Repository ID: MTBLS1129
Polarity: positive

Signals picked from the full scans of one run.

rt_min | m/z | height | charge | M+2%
3.48 | 835.006 | 7.2e3 | - | -
3.48 | 835.213 | 4.9e3 | - | -
3.48 | 834.610 | 1.2e4 | - | -
3.48 | 834.409 | 1.2e4 | 1 | -
3.48 | 834.811 | 1.1e4 | - | -
3.48 | 185.022 | 6.0e3 | - | -
3.48 | 720.792 | 5.8e3 | 2 | -
3.48 | 563.118 | 4.3e3 | - | -
3.49 | 304.247 | 1.0e4 | 1 | -
3.49 | 701.823 | 6.4e3 | 2 | -
3.49 | 809.402 | 6.2e3 | - | -
3.49 | 284.054 | 5.5e3 | - | -
3.49 | 834.198 | 4.8e3 | - | -
3.49 | 808.994 | 1.0e4 | - | -
3.49 | 359.106 | 9.1e3 | 1 | -
3.49 | 808.797 | 9.0e3 | - | -
3.49 | 809.196 | 8.6e3 | - | -
3.49 | 272.933 | 8.3e3 | - | -
3.49 | 808.594 | 5.3e3 | 1 | -
3.49 | 538.060 | 4.9e3 | - | -
3.49 | 881.228 | 4.3e3 | - | -
3.49 | 833.923 | 3.9e3 | - | -
3.50 | 331.209 | 7.2e3 | 1 | -
3.50 | 538.258 | 3.8e3 | - | -
3.50 | 577.365 | 4.1e3 | 2 | -
3.51 | 257.979 | 6.2e3 | - | -
3.51 | 98.984 | 5.0e3 | - | -
3.52 | 316.055 | 1.5e4 | - | -
3.52 | 318.878 | 1.0e4 | - | -
3.52 | 231.907 | 8.4e3 | - | -
3.52 | 90.526 | 4.7e3 | - | -
3.52 | 754.405 | 3.8e3 | 1 | -
3.53 | 657.750 | 6.3e3 | - | -
3.53 | 657.952 | 5.9e3 | - | -
3.53 | 599.378 | 4.9e3 | 2 | -
3.53 | 199.188 | 3.8e3 | - | -
3.54 | 620.257 | 2.1e4 | 2 | -
3.54 | 901.866 | 1.6e4 | 2 | -
3.54 | 893.880 | 1.1e4 | 2 | -
3.54 | 171.148 | 7.8e3 | - | -
3.54 | 614.228 | 6.6e3 | 3 | -
3.54 | 601.284 | 5.1e3 | - | -
3.54 | 612.268 | 4.3e3 | 2 | -
3.54 | 639.228 | 4.0e3 | 2 | -
3.54 | 596.254 | 3.8e3 | 3 | -
3.55 | 679.354 | 4.5e3 | 2 | -
3.55 | 712.046 | 5.5e3 | 3 | -
3.55 | 621.392 | 4.8e3 | 2 | -
3.56 | 629.794 | 5.8e3 | 2 | -
3.56 | 678.572 | 5.1e3 | - | -
3.56 | 678.773 | 4.7e3 | - | -
3.56 | 848.212 | 4.1e3 | - | -
3.56 | 781.391 | 4.0e3 | - | -
3.56 | 985.965 | 3.9e3 | 2 | -
3.56 | 847.959 | 3.9e3 | 2 | -
3.56 | 781.582 | 3.8e3 | - | -
3.57 | 976.481 | 2.4e4 | 2 | -
3.57 | 977.230 | 1.4e4 | - | -
3.57 | 976.229 | 1.2e4 | - | -
3.57 | 648.767 | 1.1e4 | 2 | -
3.57 | 789.177 | 5.6e3 | - | -
3.57 | 788.973 | 4.9e3 | - | -
3.57 | 853.815 | 4.8e3 | - | -
3.57 | 986.217 | 4.2e3 | 2 | -
3.57 | 854.014 | 4.0e3 | - | -
3.57 | 853.608 | 3.7e3 | - | -
3.57 | 608.304 | 6.8e3 | 3 | -
3.57 | 590.081 | 4.3e3 | - | -
3.58 | 643.405 | 5.4e3 | 2 | -
3.58 | 286.203 | 4.2e3 | - | -
3.58 | 590.284 | 3.9e3 | - | -
3.58 | 737.599 | 3.7e3 | - | -
3.60 | 725.845 | 1.0e4 | 2 | -
3.60 | 733.828 | 8.2e3 | 2 | -
3.60 | 726.343 | 8.1e3 | 2 | -
3.60 | 717.863 | 7.8e3 | 2 | -
3.60 | 665.417 | 5.8e3 | 2 | -
3.61 | 736.836 | 5.9e3 | 2 | -
3.61 | 236.168 | 5.5e3 | - | -
3.61 | 489.555 | 4.7e3 | 3 | -
3.61 | 471.578 | 3.7e3 | 3 | -
3.61 | 613.345 | 1.7e4 | 2 | -
3.61 | 825.447 | 1.7e4 | 1 | 14
3.61 | 998.501 | 8.3e3 | - | -
3.61 | 832.086 | 6.9e3 | 3 | -
3.61 | 998.698 | 6.3e3 | - | -
3.61 | 998.298 | 6.3e3 | - | -
3.61 | 894.898 | 5.3e3 | - | -
3.61 | 894.650 | 5.1e3 | 2 | -
3.61 | 998.099 | 5.1e3 | 1 | -
3.61 | 998.899 | 3.6e3 | - | -
3.62 | 831.917 | 3.8e3 | 3 | -
3.62 | 149.059 | 1.5e4 | 1 | -
3.62 | 234.081 | 6.9e3 | - | -
3.62 | 687.433 | 5.3e3 | 2 | -
3.62 | 295.049 | 5.2e3 | - | -
3.62 | 199.130 | 4.4e3 | - | -
3.63 | 233.202 | 1.2e4 | - | -
3.64 | 709.443 | 4.8e3 | 2 | -
3.65 | 736.399 | 6.1e3 | - | -
3.65 | 736.649 | 5.5e3 | - | -
3.65 | 331.203 | 7.9e3 | 1 | -
3.65 | 922.303 | 4.0e3 | - | -
3.66 | 768.421 | 6.7e3 | 3 | -
3.66 | 922.102 | 6.0e3 | - | -
3.66 | 921.703 | 5.5e3 | 1 | -
3.66 | 768.256 | 5.2e3 | 3 | -
3.66 | 731.458 | 4.9e3 | 2 | -
3.66 | 921.903 | 6.0e3 | - | -
3.66 | 703.574 | 5.6e3 | - | -
3.66 | 493.650 | 4.0e3 | 3 | -
3.67 | 257.979 | 6.2e3 | - | -
3.68 | 257.975 | 6.2e3 | - | -
3.68 | 753.473 | 4.6e3 | 2 | -
3.68 | 508.327 | 4.4e3 | 3 | -
3.70 | 547.782 | 8.4e3 | 2 | -
3.70 | 416.351 | 5.4e3 | 1 | -
3.70 | 523.000 | 5.3e3 | 3 | -
3.70 | 775.481 | 3.8e3 | 2 | -
3.71 | 990.744 | 5.3e3 | - | -
3.71 | 990.494 | 4.8e3 | 2 | -
3.72 | 818.840 | 5.0e3 | 2 | -
3.72 | 837.818 | 5.3e3 | 2 | -
3.72 | 537.677 | 4.5e3 | 3 | -
3.73 | 552.352 | 4.1e3 | 3 | -
3.75 | 337.227 | 1.7e4 | 1 | -
3.75 | 567.028 | 4.3e3 | 3 | -
3.76 | 257.975 | 6.2e3 | - | -
3.76 | 264.121 | 4.9e3 | - | -
3.76 | 581.704 | 3.8e3 | 3 | -
3.77 | 620.598 | 6.7e3 | 3 | -
3.77 | 914.094 | 6.3e3 | - | -
3.77 | 913.893 | 4.8e3 | 1 | -
3.77 | 914.498 | 3.9e3 | - | -
3.78 | 910.922 | 1.7e4 | 2 | -
3.78 | 620.267 | 7.9e3 | 3 | -
3.78 | 914.294 | 5.3e3 | - | -
3.78 | 929.892 | 4.6e3 | 2 | -
3.78 | 239.966 | 9.6e3 | 1 | -
3.78 | 761.752 | 4.5e3 | 3 | -
3.79 | 165.070 | 8.0e3 | - | -
3.79 | 152.060 | 5.6e3 | - | -
3.79 | 693.287 | 4.9e3 | 3 | -
3.79 | 648.289 | 4.4e3 | 2 | -
3.80 | 257.979 | 6.3e3 | - | -
3.81 | 505.719 | 3.9e3 | 2 | -
3.83 | 676.797 | 1.5e4 | 2 | -
3.83 | 167.011 | 1.2e4 | - | -
3.83 | 668.813 | 4.3e3 | 2 | -
3.83 | 657.824 | 1.0e4 | 2 | -
3.83 | 759.572 | 5.5e3 | - | -
3.83 | 165.046 | 3.8e3 | - | -
3.84 | 239.966 | 9.7e3 | 1 | -
3.84 | 398.761 | 4.0e3 | - | -
3.84 | 780.551 | 5.9e3 | - | -
3.85 | 758.568 | 1.4e4 | - | -
3.85 | 883.651 | 3.8e3 | 2 | -
3.86 | 847.129 | 4.1e3 | 3 | -
3.86 | 112.978 | 1.2e4 | - | -
3.86 | 165.070 | 9.4e3 | - | -
3.86 | 152.061 | 6.8e3 | - | -
3.86 | 847.296 | 5.2e3 | 3 | -
3.86 | 726.545 | 4.0e3 | - | -
3.86 | 726.403 | 3.9e3 | - | -
3.87 | 756.449 | 1.0e4 | 1 | -
3.87 | 576.374 | 9.2e3 | 1 | -
3.87 | 393.226 | 4.5e3 | - | -
3.87 | 353.233 | 3.8e3 | - | -
3.88 | 126.989 | 3.8e3 | - | -
3.89 | 165.047 | 3.8e3 | - | -
3.91 | 785.587 | 3.6e3 | - | -
3.93 | 784.583 | 6.7e3 | - | -
3.94 | 398.760 | 3.9e3 | - | -
3.96 | 760.581 | 5.6e3 | - | -
3.96 | 782.564 | 4.9e3 | - | -
3.96 | 282.907 | 3.7e3 | - | -
3.97 | 257.975 | 5.8e3 | - | -
3.98 | 639.157 | 4.1e3 | 2 | -
3.99 | 867.242 | 6.1e3 | - | -
3.99 | 867.439 | 6.0e3 | - | -
3.99 | 650.162 | 5.6e3 | - | -
3.99 | 867.041 | 4.9e3 | - | -
3.99 | 867.645 | 4.1e3 | - | -
3.99 | 786.599 | 5.0e3 | - | -
3.99 | 649.911 | 4.1e3 | 2 | -
3.99 | 875.211 | 3.9e3 | 3 | -
4.00 | 661.169 | 6.2e3 | - | -
4.00 | 660.916 | 4.8e3 | 2 | -
4.00 | 672.175 | 7.5e3 | 2 | -
4.00 | 890.217 | 4.3e3 | 3 | -
4.00 | 542.341 | 3.9e3 | - | -
4.00 | 219.896 | 3.6e3 | - | -
4.01 | 683.180 | 7.9e3 | - | -
4.01 | 682.928 | 7.0e3 | 2 | -
4.01 | 671.923 | 5.8e3 | 2 | -
4.01 | 684.420 | 5.5e3 | - | -
4.01 | 714.376 | 5.3e3 | 3 | -
4.01 | 673.411 | 4.9e3 | - | -
4.01 | 541.349 | 4.0e3 | - | -
4.01 | 551.344 | 3.9e3 | - | -
